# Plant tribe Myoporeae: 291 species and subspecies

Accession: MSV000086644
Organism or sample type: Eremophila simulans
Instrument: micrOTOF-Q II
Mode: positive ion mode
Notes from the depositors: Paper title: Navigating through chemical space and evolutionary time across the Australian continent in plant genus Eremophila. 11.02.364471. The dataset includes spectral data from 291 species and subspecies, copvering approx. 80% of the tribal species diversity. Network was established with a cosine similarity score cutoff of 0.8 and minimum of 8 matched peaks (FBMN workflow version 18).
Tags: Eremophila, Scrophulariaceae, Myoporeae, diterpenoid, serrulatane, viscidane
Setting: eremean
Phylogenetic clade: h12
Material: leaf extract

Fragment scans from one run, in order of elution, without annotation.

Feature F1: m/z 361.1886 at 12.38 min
ProductMz | Int.
--- | ---
93.0703 | 12
95.0844 | 6
107.0875 | 3
119.0850 | 5
121.0649 | 25
121.0989 | 20
131.0849 | 3
133.0972 | 3
135.1149 | 4
147.0804 | 100
148.0847 | 13
149.0964 | 5
159.0824 | 3
161.0955 | 3
187.1104 | 7
201.1298 | 3
227.1391 | 3
255.1745 | 7
265.1608 | 3
283.1696 | 5
285.2013 | 3
315.1935 | 3

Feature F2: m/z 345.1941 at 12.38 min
ProductMz | Int.
--- | ---
93.0696 | 17
105.0706 | 30
107.0854 | 19
117.0691 | 28
119.0843 | 30
121.0637 | 25
123.1174 | 19
131.0858 | 100
132.0888 | 15
135.0809 | 13
143.0870 | 14
145.1015 | 50
147.0799 | 25
151.1114 | 31
159.1149 | 15
171.1133 | 15
173.1328 | 100
174.1369 | 12
211.1457 | 12
219.1378 | 18
267.1721 | 21
269.1878 | 33

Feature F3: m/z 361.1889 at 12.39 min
ProductMz | Int.
--- | ---
81.0675 | 2
93.0696 | 10
95.0852 | 4
105.0692 | 3
107.0846 | 3
121.0650 | 31
121.1006 | 23
122.1048 | 2
131.0849 | 3
135.1166 | 4
147.0799 | 100
148.0824 | 12
149.0964 | 4
161.0943 | 4
175.1102 | 3
187.1095 | 4
201.1245 | 3
255.1735 | 4
265.1600 | 3
283.1682 | 4
297.1870 | 2
315.1974 | 4

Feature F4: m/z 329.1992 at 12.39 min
ProductMz | Int.
--- | ---
81.0707 | 24
93.0690 | 17
95.0861 | 28
105.0700 | 100
107.0854 | 29
109.0984 | 21
119.0491 | 26
119.0858 | 26
123.1169 | 61
131.0845 | 100
133.1010 | 25
145.1059 | 26
149.1312 | 34
151.1110 | 92
159.1112 | 15
171.1165 | 15
195.1138 | 17
201.1000 | 16
251.1804 | 16
269.1886 | 86
270.1903 | 16
279.1759 | 15

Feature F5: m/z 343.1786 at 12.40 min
ProductMz | Int.
--- | ---
81.0694 | 14
93.0713 | 28
95.0871 | 14
105.0706 | 15
107.0860 | 21
117.0701 | 31
119.0849 | 21
121.0646 | 44
121.1017 | 25
131.0855 | 75
145.1005 | 44
147.0795 | 100
148.0836 | 16
159.1181 | 10
161.0959 | 10
173.1326 | 93
185.1308 | 13
201.1271 | 13
211.1132 | 10
219.1371 | 15
239.1731 | 12
267.1745 | 22

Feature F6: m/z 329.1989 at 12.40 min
ProductMz | Int.
--- | ---
81.0689 | 19
93.0684 | 19
95.0882 | 17
105.0700 | 100
107.0842 | 28
109.1010 | 15
119.0479 | 32
119.0856 | 38
121.0659 | 13
123.1167 | 44
131.0851 | 92
132.0879 | 14
133.1026 | 19
149.1335 | 45
151.1111 | 79
159.1180 | 16
171.1200 | 16
195.1116 | 16
201.0923 | 14
251.1772 | 28
269.1867 | 91
270.1941 | 14

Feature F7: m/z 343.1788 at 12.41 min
ProductMz | Int.
--- | ---
81.0698 | 12
93.0701 | 26
105.0701 | 16
107.0845 | 16
117.0691 | 35
119.0846 | 19
121.0649 | 36
121.1007 | 22
131.0854 | 64
135.0822 | 13
145.1004 | 40
147.0807 | 81
148.0820 | 13
159.1145 | 13
161.0938 | 12
173.1333 | 100
177.0900 | 16
185.1295 | 13
187.1119 | 12
219.1391 | 17
239.1813 | 11
267.1725 | 25

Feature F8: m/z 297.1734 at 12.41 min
ProductMz | Int.
--- | ---
79.0512 | 10
81.0710 | 55
91.0565 | 13
93.0707 | 48
95.0851 | 13
105.0686 | 40
107.0853 | 24
109.1013 | 22
123.1147 | 26
125.0928 | 10
131.0867 | 89
132.0929 | 11
133.1023 | 29
143.0842 | 16
145.0970 | 11
151.1104 | 100
152.1170 | 10
157.1016 | 9
171.1166 | 9
181.1009 | 14
183.1158 | 13
209.1315 | 15

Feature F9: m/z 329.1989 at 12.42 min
ProductMz | Int.
--- | ---
81.0699 | 20
93.0706 | 22
95.0865 | 23
105.0698 | 100
107.0844 | 23
109.1006 | 15
119.0481 | 27
119.0854 | 28
121.0642 | 17
123.1158 | 43
131.0849 | 82
132.0901 | 14
133.1008 | 17
135.1157 | 17
145.0976 | 15
149.1313 | 29
151.1124 | 76
159.1150 | 15
171.1149 | 14
173.0927 | 16
251.1790 | 21
269.1908 | 89

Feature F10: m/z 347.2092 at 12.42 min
ProductMz | Int.
--- | ---
81.0694 | 11
93.0706 | 8
95.0846 | 11
105.0703 | 45
107.0859 | 9
119.0854 | 27
123.1168 | 19
131.0852 | 100
132.0893 | 14
145.1010 | 22
149.1340 | 17
151.1125 | 48
159.1167 | 15
171.1167 | 14
173.1308 | 17
187.1105 | 8
219.1380 | 10
251.1800 | 13
269.1901 | 51
270.1908 | 12
279.1731 | 10
297.1821 | 12

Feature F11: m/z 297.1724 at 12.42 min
ProductMz | Int.
--- | ---
67.0525 | 12
79.0543 | 12
81.0698 | 88
93.0701 | 54
95.0832 | 16
105.0707 | 45
107.0863 | 71
109.0964 | 15
123.1171 | 45
129.0692 | 15
131.0853 | 100
132.0874 | 12
133.1003 | 27
143.0831 | 13
145.1010 | 15
151.1118 | 92
152.1140 | 14
155.0887 | 17
169.1008 | 18
171.1168 | 35
181.1000 | 11
199.1155 | 12

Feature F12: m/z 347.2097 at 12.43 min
ProductMz | Int.
--- | ---
81.0704 | 9
95.0857 | 10
105.0704 | 48
119.0851 | 32
123.1165 | 22
131.0854 | 100
132.0903 | 15
133.1018 | 12
143.0856 | 9
145.1016 | 21
149.1337 | 22
151.1117 | 50
157.0987 | 10
159.1178 | 17
171.1166 | 12
173.1312 | 13
201.0912 | 9
251.1776 | 15
269.1906 | 55
270.1953 | 11
279.1762 | 13
297.1837 | 13

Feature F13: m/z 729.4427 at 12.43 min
ProductMz | Int.
--- | ---
149.1330 | 5
201.0910 | 2
205.1203 | 2
209.1521 | 1
219.1372 | 2
269.1912 | 16
270.1909 | 4
297.1840 | 42
298.1886 | 9
299.1937 | 1
301.2166 | 5
302.2194 | 2
329.2108 | 100
330.2139 | 22
331.2166 | 3
345.1992 | 1
347.2221 | 16
348.2257 | 4
363.2097 | 2
647.4262 | 2
657.4053 | 1
665.4379 | 2

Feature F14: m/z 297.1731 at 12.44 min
ProductMz | Int.
--- | ---
79.0533 | 12
81.0692 | 58
91.0561 | 10
93.0690 | 49
105.0700 | 52
107.0844 | 51
109.0628 | 15
109.1003 | 15
119.0502 | 21
123.1148 | 31
131.0866 | 96
132.0883 | 14
133.1014 | 26
143.0860 | 13
151.1100 | 100
152.1156 | 10
157.1001 | 12
169.1022 | 13
171.1208 | 17
183.1117 | 10
187.1156 | 11
199.1118 | 10

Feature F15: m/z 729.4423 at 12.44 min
ProductMz | Int.
--- | ---
131.0833 | 1
149.1324 | 7
201.0919 | 1
205.1238 | 1
219.1355 | 3
269.1910 | 17
270.1910 | 4
279.1724 | 2
287.1971 | 1
297.1845 | 42
298.1878 | 9
301.2162 | 5
302.2159 | 1
329.2101 | 100
330.2132 | 22
331.2204 | 2
347.2224 | 15
348.2243 | 4
349.2022 | 2
363.2182 | 1
647.4335 | 1
665.4520 | 2

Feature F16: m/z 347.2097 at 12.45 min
ProductMz | Int.
--- | ---
81.0696 | 11
93.0698 | 10
95.0849 | 12
105.0695 | 52
107.0861 | 12
109.1006 | 11
119.0862 | 33
123.1175 | 20
131.0858 | 100
132.0887 | 11
145.1012 | 32
149.1330 | 19
151.1113 | 57
159.1169 | 17
171.1162 | 17
173.1306 | 13
201.0899 | 9
251.1785 | 15
269.1900 | 54
270.1899 | 12
279.1725 | 12
297.1841 | 13

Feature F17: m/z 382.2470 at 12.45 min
ProductMz | Int.
--- | ---
95.0859 | 9
105.0693 | 20
107.0492 | 14
119.0861 | 19
131.0846 | 60
132.0879 | 8
145.0990 | 16
149.1324 | 21
151.1110 | 34
159.1174 | 8
171.1151 | 13
177.1233 | 8
187.1148 | 9
201.0893 | 10
219.1376 | 15
251.1806 | 16
269.1895 | 100
270.1931 | 22
279.1737 | 14
297.1845 | 49
298.1873 | 9
301.2148 | 18

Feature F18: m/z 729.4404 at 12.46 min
ProductMz | Int.
--- | ---
119.0858 | 1
131.0868 | 2
149.1306 | 6
201.0939 | 1
219.1356 | 3
251.1762 | 2
269.1889 | 18
270.1937 | 4
279.1731 | 2
297.1837 | 48
298.1864 | 9
301.2132 | 4
302.2204 | 2
315.1980 | 2
329.2102 | 100
330.2144 | 21
331.2169 | 2
347.2201 | 17
348.2252 | 4
349.2069 | 3
363.2114 | 2
647.4240 | 2

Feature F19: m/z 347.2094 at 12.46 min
ProductMz | Int.
--- | ---
93.0691 | 9
95.0854 | 11
105.0696 | 51
107.0876 | 11
119.0491 | 9
119.0860 | 32
121.1005 | 9
123.1161 | 19
131.0855 | 100
132.0884 | 13
145.1006 | 25
149.1329 | 21
151.1114 | 52
159.1173 | 16
171.1162 | 16
177.1278 | 9
187.1118 | 10
251.1810 | 17
269.1906 | 55
270.1928 | 13
279.1762 | 10
297.1819 | 11

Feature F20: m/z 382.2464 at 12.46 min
ProductMz | Int.
--- | ---
105.0701 | 19
107.0493 | 20
119.0865 | 20
131.0863 | 67
132.0882 | 11
133.0991 | 9
145.1001 | 18
149.1337 | 32
151.1098 | 41
152.1111 | 10
159.1146 | 10
171.1197 | 9
173.1329 | 8
201.0883 | 14
219.1400 | 12
251.1758 | 19
269.1895 | 100
270.1967 | 19
279.1763 | 20
297.1826 | 53
298.1884 | 10
301.2166 | 16

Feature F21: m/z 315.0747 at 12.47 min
ProductMz | Int.
--- | ---
119.0911 | 1
131.0882 | 2
135.0445 | 2
147.0793 | 1
257.0440 | 2
258.0837 | 1
272.0714 | 2
285.0386 | 4
299.0534 | 4
300.0623 | 100
300.1781 | 1
301.0657 | 16
302.0687 | 3

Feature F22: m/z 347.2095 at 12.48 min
ProductMz | Int.
--- | ---
81.0686 | 9
95.0856 | 13
105.0692 | 53
107.0833 | 10
119.0850 | 35
123.1171 | 20
131.0856 | 100
132.0883 | 9
133.1014 | 8
145.1014 | 21
149.1313 | 17
151.1112 | 55
152.1135 | 9
159.1157 | 14
171.1167 | 18
187.1102 | 11
201.0909 | 10
251.1791 | 15
269.1909 | 54
270.1920 | 9
279.1752 | 9
297.1832 | 12

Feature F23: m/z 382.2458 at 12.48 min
ProductMz | Int.
--- | ---
95.0499 | 8
105.0702 | 22
107.0502 | 25
119.0835 | 26
131.0853 | 62
132.0883 | 10
145.1001 | 11
149.1322 | 27
151.1112 | 28
159.1186 | 9
171.1149 | 14
187.1098 | 10
201.0928 | 13
219.1362 | 17
251.1827 | 18
269.1894 | 100
270.1902 | 24
279.1803 | 10
297.1836 | 48
298.1867 | 14
301.2112 | 14
303.1949 | 10

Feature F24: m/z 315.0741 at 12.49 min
ProductMz | Int.
--- | ---
257.0439 | 1
272.0721 | 2
285.0420 | 3
299.0556 | 5
300.0631 | 100
301.0669 | 16
302.0666 | 2

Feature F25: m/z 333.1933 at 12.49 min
ProductMz | Int.
--- | ---
81.0694 | 18
93.0696 | 7
95.0872 | 8
105.0690 | 11
117.0691 | 7
119.0870 | 9
121.0642 | 25
123.1147 | 21
133.1003 | 13
135.0444 | 100
136.0464 | 13
147.1170 | 42
148.1201 | 7
149.1326 | 8
151.1109 | 37
159.0781 | 9
161.0936 | 9
163.0769 | 39
165.1265 | 51
175.1100 | 18
193.1231 | 30
283.1710 | 8

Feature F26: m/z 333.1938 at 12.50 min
ProductMz | Int.
--- | ---
81.0698 | 13
93.0693 | 7
95.0838 | 10
105.0695 | 9
107.0836 | 13
109.0997 | 8
119.0852 | 7
121.0642 | 19
123.1162 | 18
133.0994 | 7
135.0434 | 100
136.0458 | 12
145.0658 | 8
147.1161 | 35
148.1183 | 8
151.1107 | 25
163.0753 | 38
165.1266 | 49
166.1301 | 9
175.1112 | 16
185.0939 | 7
193.1225 | 26

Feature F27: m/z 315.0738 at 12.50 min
ProductMz | Int.
--- | ---
257.0406 | 1
272.0624 | 2
285.0380 | 6
286.0366 | 1
299.0538 | 4
300.0618 | 100
301.0664 | 18
302.0634 | 2

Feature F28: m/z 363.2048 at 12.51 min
ProductMz | Int.
--- | ---
67.0539 | 24
69.0329 | 32
95.0490 | 100
95.0840 | 32
107.0503 | 41
119.0839 | 50
121.1009 | 34
145.0985 | 35
147.0769 | 52
147.1162 | 31
161.0954 | 21
185.1339 | 24
187.1107 | 21
189.1252 | 56
231.1390 | 24
235.1283 | 21
239.1805 | 27
257.1890 | 37
267.1697 | 37
285.1831 | 88
286.1869 | 25
303.1950 | 34

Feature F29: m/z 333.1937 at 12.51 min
ProductMz | Int.
--- | ---
81.0693 | 13
93.0700 | 7
95.0853 | 13
105.0701 | 14
107.0855 | 12
109.1018 | 8
119.0853 | 7
121.0647 | 18
121.0994 | 6
123.1172 | 22
133.1014 | 9
135.0438 | 100
136.0470 | 11
145.0638 | 10
147.1165 | 46
151.1126 | 25
161.0949 | 6
163.0756 | 32
165.1272 | 54
175.1102 | 17
185.0950 | 8
193.1216 | 25

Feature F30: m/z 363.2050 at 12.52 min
ProductMz | Int.
--- | ---
67.0546 | 24
69.0323 | 30
95.0499 | 100
95.0856 | 29
105.0696 | 24
107.0498 | 36
119.0849 | 40
121.1021 | 49
135.1156 | 24
145.1021 | 57
147.1165 | 33
159.1156 | 33
161.0949 | 25
189.1263 | 67
229.1559 | 28
229.1935 | 27
239.1792 | 33
243.1698 | 25
257.1950 | 50
267.1731 | 56
285.1855 | 75
303.1946 | 37

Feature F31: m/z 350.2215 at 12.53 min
ProductMz | Int.
--- | ---
95.0848 | 16
105.0700 | 23
107.0448 | 19
121.0663 | 24
123.1124 | 18
133.0980 | 19
135.0431 | 100
145.0637 | 18
147.1156 | 61
149.1295 | 18
151.1113 | 48
152.1121 | 12
161.0938 | 20
163.0748 | 40
165.1274 | 48
175.1113 | 25
193.1224 | 89
194.1295 | 17
283.1703 | 14
301.1808 | 14
333.2033 | 33
334.2345 | 19

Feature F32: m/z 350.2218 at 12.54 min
ProductMz | Int.
--- | ---
95.0883 | 12
105.0694 | 23
107.0447 | 10
109.1013 | 12
121.0661 | 23
123.1169 | 18
133.0968 | 10
135.0439 | 100
145.0641 | 21
147.1176 | 55
149.1309 | 14
151.1123 | 33
159.0893 | 10
163.0740 | 39
165.1287 | 57
175.1093 | 17
185.0964 | 13
193.1251 | 58
255.1740 | 9
283.1738 | 21
301.1786 | 18
333.2026 | 38

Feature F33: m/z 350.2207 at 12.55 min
ProductMz | Int.
--- | ---
95.0875 | 10
105.0695 | 11
107.0849 | 11
119.0837 | 15
121.0652 | 18
123.1159 | 16
133.0991 | 15
135.0440 | 100
145.0641 | 15
147.1155 | 53
149.1269 | 10
151.1098 | 29
163.0740 | 50
165.1256 | 54
166.1337 | 15
175.1089 | 21
193.1232 | 62
194.1234 | 14
265.1626 | 11
283.1657 | 23
333.2088 | 37
334.2061 | 11

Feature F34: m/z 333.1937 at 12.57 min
ProductMz | Int.
--- | ---
81.0693 | 12
93.0702 | 7
95.0852 | 10
105.0691 | 13
107.0859 | 10
109.1009 | 9
121.0650 | 18
121.1015 | 7
123.0798 | 6
123.1161 | 22
133.1008 | 9
135.0441 | 100
136.0480 | 7
145.0662 | 12
147.1167 | 42
151.1117 | 26
163.0753 | 31
165.1273 | 54
175.1131 | 13
185.0969 | 7
193.1229 | 23
283.1711 | 6

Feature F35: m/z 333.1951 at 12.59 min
ProductMz | Int.
--- | ---
81.0693 | 11
93.0707 | 9
95.0847 | 10
105.0696 | 10
107.0862 | 14
109.0995 | 6
117.0675 | 6
121.0646 | 24
121.0985 | 6
123.1168 | 24
133.1005 | 10
135.0439 | 100
136.0471 | 6
145.0657 | 11
147.1167 | 46
151.1123 | 24
163.0751 | 33
165.1275 | 49
166.1307 | 6
175.1110 | 16
185.0967 | 9
193.1223 | 26

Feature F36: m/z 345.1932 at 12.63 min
ProductMz | Int.
--- | ---
81.0687 | 8
95.0520 | 9
95.0812 | 10
105.0691 | 19
107.0843 | 9
109.0998 | 13
117.0687 | 14
119.0851 | 27
121.0657 | 25
123.1137 | 10
131.0844 | 51
135.0759 | 10
145.1066 | 11
147.0784 | 100
148.0814 | 9
151.1163 | 19
157.0992 | 10
169.0990 | 10
173.1324 | 26
199.1492 | 10
267.1730 | 9
283.1700 | 9

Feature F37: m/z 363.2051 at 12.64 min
ProductMz | Int.
--- | ---
81.0692 | 3
107.0855 | 3
109.0995 | 2
119.0841 | 4
121.0653 | 19
122.0660 | 3
123.1181 | 3
131.0824 | 3
133.1001 | 3
135.0834 | 4
145.0639 | 4
147.0802 | 100
148.0831 | 14
151.1132 | 3
159.1149 | 4
161.0963 | 5
177.1276 | 4
187.1158 | 4
257.1882 | 3
267.1735 | 5
285.1845 | 8
317.2088 | 6

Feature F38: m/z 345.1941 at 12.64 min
ProductMz | Int.
--- | ---
81.0673 | 6
95.0849 | 5
105.0732 | 3
107.0831 | 4
109.1024 | 5
119.0831 | 14
121.0639 | 24
121.1003 | 3
123.1175 | 7
131.0862 | 9
135.0821 | 4
145.0727 | 3
147.0796 | 100
148.0824 | 13
151.1107 | 7
159.0786 | 5
173.1285 | 7
183.1217 | 4
187.1094 | 9
197.1396 | 4
267.1985 | 4
269.1895 | 3

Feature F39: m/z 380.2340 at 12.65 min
ProductMz | Int.
--- | ---
121.0652 | 27
135.0817 | 3
145.0971 | 5
147.0790 | 100
148.0845 | 15
151.1123 | 4
157.1013 | 4
159.1153 | 5
177.1287 | 11
183.1367 | 6
187.1104 | 7
201.1257 | 4
257.1955 | 8
267.1673 | 10
285.1840 | 15
295.1679 | 4
299.2003 | 4
317.2076 | 29
318.2159 | 5
345.2052 | 14
346.2100 | 4
363.2155 | 9

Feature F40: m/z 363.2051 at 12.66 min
ProductMz | Int.
--- | ---
95.0842 | 2
119.0856 | 2
121.0646 | 20
122.0699 | 1
123.1160 | 3
135.0803 | 4
145.0638 | 3
147.0801 | 100
148.0841 | 10
149.1310 | 2
151.1115 | 5
159.1176 | 3
161.0972 | 3
177.1279 | 4
183.1366 | 2
187.1114 | 4
203.1062 | 2
209.1536 | 2
257.1900 | 3
267.1746 | 4
285.1843 | 5
317.2101 | 5

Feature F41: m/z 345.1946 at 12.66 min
ProductMz | Int.
--- | ---
81.0708 | 5
91.0546 | 3
95.0488 | 2
95.0851 | 5
107.0856 | 3
117.0689 | 2
119.0876 | 5
121.0656 | 20
123.1169 | 4
131.0891 | 2
133.1005 | 3
135.0765 | 2
147.0806 | 100
148.0831 | 13
149.1309 | 3
151.1110 | 3
159.0801 | 2
159.1146 | 5
161.0942 | 5
173.0998 | 2
177.1272 | 2
187.1113 | 5

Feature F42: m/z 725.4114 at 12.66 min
ProductMz | Int.
--- | ---
147.0783 | 2
317.2116 | 6
318.2163 | 2
345.2056 | 64
346.2089 | 14
347.2092 | 2
363.2164 | 100
364.2200 | 22
365.2182 | 2

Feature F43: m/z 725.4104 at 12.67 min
ProductMz | Int.
--- | ---
147.0805 | 2
317.2134 | 6
318.2126 | 2
345.2054 | 63
346.2087 | 13
363.2161 | 100
364.2193 | 21
365.2220 | 2

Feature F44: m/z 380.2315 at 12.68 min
ProductMz | Int.
--- | ---
121.0649 | 22
135.0806 | 5
145.0654 | 4
147.0799 | 100
148.0830 | 14
149.1300 | 3
151.1123 | 4
161.0925 | 3
177.1293 | 8
183.1364 | 5
187.1109 | 4
203.1042 | 4
209.1544 | 4
257.1900 | 5
267.1749 | 5
285.1838 | 15
286.1895 | 4
317.2094 | 28
318.2154 | 7
345.2050 | 17
346.2074 | 3
363.2169 | 7

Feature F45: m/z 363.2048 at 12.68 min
ProductMz | Int.
--- | ---
95.0854 | 2
119.0857 | 2
121.0648 | 21
122.0680 | 2
123.1169 | 3
135.0804 | 4
145.0647 | 3
147.0804 | 100
148.0834 | 10
149.1306 | 2
151.1107 | 4
159.1163 | 2
161.0965 | 3
177.1271 | 4
183.1366 | 2
187.1115 | 4
239.1789 | 1
257.1896 | 3
267.1741 | 4
285.1835 | 5
299.1992 | 2
317.2109 | 5

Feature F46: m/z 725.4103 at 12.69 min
ProductMz | Int.
--- | ---
147.0798 | 2
317.2102 | 6
318.2101 | 1
345.2052 | 65
346.2083 | 13
347.2120 | 2
363.2161 | 100
364.2190 | 24
365.2221 | 3

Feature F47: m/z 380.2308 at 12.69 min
ProductMz | Int.
--- | ---
121.0648 | 22
123.1146 | 2
135.0817 | 4
147.0800 | 100
148.0840 | 12
151.1112 | 3
159.1163 | 3
161.0960 | 3
177.1270 | 7
183.1386 | 4
187.1139 | 2
203.1060 | 3
209.1538 | 4
257.1927 | 3
267.1749 | 5
285.1835 | 11
286.1851 | 3
317.2120 | 26
318.2133 | 7
345.2068 | 14
346.2123 | 3
363.2166 | 6

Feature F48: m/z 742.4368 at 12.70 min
ProductMz | Int.
--- | ---
345.2045 | 18
346.2108 | 3
363.2157 | 100
364.2198 | 23
365.2226 | 3
380.2421 | 2

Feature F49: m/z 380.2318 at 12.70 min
ProductMz | Int.
--- | ---
121.0648 | 20
121.0975 | 4
122.0679 | 3
135.0837 | 5
147.0812 | 100
148.0834 | 11
151.1117 | 4
161.0949 | 3
177.1259 | 9
183.1387 | 6
187.1104 | 4
203.1032 | 3
209.1534 | 6
257.1902 | 4
267.1727 | 8
285.1864 | 10
286.1874 | 3
317.2111 | 30
318.2166 | 8
345.2038 | 15
346.2142 | 3
363.2177 | 10

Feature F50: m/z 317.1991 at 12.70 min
ProductMz | Int.
--- | ---
81.0695 | 4
91.0541 | 4
93.0685 | 4
109.0999 | 2
117.0719 | 2
119.0843 | 11
121.0647 | 18
123.1180 | 3
135.0809 | 3
145.0664 | 3
145.0961 | 3
147.0802 | 100
148.0841 | 14
159.1198 | 2
161.0951 | 6
187.1111 | 4
197.1293 | 2
211.1376 | 3
215.1383 | 3
227.1397 | 3
257.1878 | 3
285.1792 | 3

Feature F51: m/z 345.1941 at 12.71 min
ProductMz | Int.
--- | ---
81.0675 | 2
91.0543 | 2
93.0697 | 2
95.0854 | 4
105.0697 | 2
109.0993 | 3
119.0851 | 6
121.0644 | 22
122.0687 | 2
123.1167 | 5
132.0576 | 2
133.1018 | 2
135.0787 | 3
145.0651 | 3
147.0801 | 100
148.0837 | 12
149.1311 | 3
151.1111 | 3
159.1159 | 4
161.0944 | 3
175.1094 | 3
187.1108 | 4

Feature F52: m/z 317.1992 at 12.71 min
ProductMz | Int.
--- | ---
81.0700 | 4
91.0533 | 3
93.0704 | 3
95.0870 | 2
97.0996 | 3
105.0691 | 4
109.1026 | 2
117.0689 | 2
119.0851 | 11
121.0641 | 18
123.1151 | 3
132.0545 | 5
135.0820 | 3
145.0660 | 3
145.1031 | 3
147.0805 | 100
148.0833 | 13
159.1170 | 5
161.0971 | 4
187.1137 | 5
197.1334 | 3
317.2000 | 2

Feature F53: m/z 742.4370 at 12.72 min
ProductMz | Int.
--- | ---
317.2106 | 1
345.2053 | 17
346.2087 | 4
363.2158 | 100
364.2204 | 21
365.2199 | 2
380.2427 | 2

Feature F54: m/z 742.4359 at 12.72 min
ProductMz | Int.
--- | ---
345.2051 | 19
346.2083 | 4
363.2157 | 100
364.2197 | 21
365.2239 | 3
380.2446 | 2

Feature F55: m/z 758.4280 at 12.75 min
ProductMz | Int.
--- | ---
220.9124 | 6
247.8420 | 7
317.2023 | 5
327.1619 | 7
330.2167 | 5
333.2066 | 6
345.2025 | 23
345.2583 | 10
361.2057 | 13
363.2164 | 100
364.2066 | 14
364.2766 | 12
365.2471 | 5
379.2193 | 21
380.2241 | 6
381.2261 | 7
396.2363 | 26
397.2381 | 9
398.2566 | 6
415.3134 | 6
663.4259 | 6
707.3787 | 6

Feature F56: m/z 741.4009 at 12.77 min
ProductMz | Int.
--- | ---
317.2103 | 1
345.2038 | 20
346.2076 | 2
363.2158 | 100
364.2191 | 19
365.2255 | 2
380.2433 | 3

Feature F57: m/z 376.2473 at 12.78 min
ProductMz | Int.
--- | ---
119.0849 | 23
135.0437 | 18
147.0818 | 25
149.1599 | 20
169.0987 | 16
187.1379 | 23
195.0739 | 22
209.1270 | 25
255.1823 | 24
275.1790 | 16
283.1689 | 23
292.2104 | 61
293.1894 | 100
293.2511 | 17
294.2047 | 24
299.3083 | 18
302.2070 | 75
302.2536 | 43
303.1542 | 34
315.1872 | 17
343.2594 | 20
358.2383 | 16

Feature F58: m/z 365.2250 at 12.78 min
ProductMz | Int.
--- | ---
81.0691 | 3
95.0853 | 4
109.1025 | 3
121.0650 | 22
122.0683 | 3
135.0802 | 5
147.0809 | 100
148.0833 | 24
149.1315 | 3
151.1117 | 5
159.1167 | 3
161.0961 | 5
177.1277 | 3
187.1097 | 4
259.2018 | 3
267.1741 | 4
269.1908 | 3
285.1843 | 6
286.1875 | 3
287.1974 | 6
317.2102 | 4
318.2115 | 3

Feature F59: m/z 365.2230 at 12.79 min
ProductMz | Int.
--- | ---
95.0841 | 4
109.1004 | 5
121.0653 | 21
121.0984 | 4
122.0678 | 4
135.0815 | 4
145.1013 | 7
147.0804 | 100
148.0840 | 21
149.1323 | 4
151.1112 | 4
159.1138 | 5
161.0957 | 6
177.1292 | 6
187.1110 | 4
189.1247 | 5
241.1922 | 5
259.2054 | 6
269.1881 | 10
285.1848 | 4
287.1997 | 16
301.2140 | 11

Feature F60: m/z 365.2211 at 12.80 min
ProductMz | Int.
--- | ---
81.0697 | 7
95.0854 | 6
121.0650 | 18
121.0982 | 7
131.0853 | 11
135.0805 | 6
145.1015 | 15
147.0799 | 100
148.0834 | 20
159.1159 | 6
161.0948 | 9
177.1266 | 7
187.1476 | 6
189.1286 | 7
213.1659 | 6
251.1815 | 6
259.2018 | 14
269.1915 | 16
285.1844 | 6
287.1990 | 33
288.2041 | 8
301.2172 | 17
